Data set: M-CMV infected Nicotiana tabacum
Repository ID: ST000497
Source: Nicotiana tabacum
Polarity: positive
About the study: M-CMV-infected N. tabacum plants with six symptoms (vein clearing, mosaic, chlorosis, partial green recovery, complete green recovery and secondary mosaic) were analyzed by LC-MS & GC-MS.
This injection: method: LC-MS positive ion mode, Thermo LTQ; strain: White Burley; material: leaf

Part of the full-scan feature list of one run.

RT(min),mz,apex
4.47,222.1,2.8e4
4.47,351.3,2.0e4
4.47,411.3,1.6e4
4.47,345.3,1.6e4
4.48,976.7,3.5e4
4.48,433.5,3.1e4
4.48,427.5,2.6e4
4.48,953.8,2.2e4
4.48,388.3,1.6e4
4.49,231.2,2.5e4
4.49,328.2,2.1e4
4.49,387.3,1.9e4
4.49,389.3,1.6e4
4.49,598.3,5.5e4
4.49,407.4,2.1e4
4.49,637.5,2.0e4
4.49,337.4,1.9e4
4.50,310.2,2.1e4
4.50,258.2,2.1e4
4.50,331.4,2.0e4
4.50,315.3,1.9e4
4.50,314.2,1.6e4
4.50,155.1,1.5e4
4.50,373.3,1.4e4
4.51,291.2,6.4e4
4.51,305.2,5.6e4
4.51,422.3,5.0e4
4.51,363.3,4.9e4
4.51,313.3,2.9e4
4.51,323.2,2.2e4
4.51,592.7,1.4e4
4.52,348.2,3.9e4
4.52,325.3,3.1e4
4.52,308.2,2.0e4
4.52,352.4,1.9e4
4.52,353.4,1.5e4
4.52,340.3,1.5e4
4.52,546.6,1.7e4
4.52,484.4,1.6e4
4.52,556.2,1.4e4
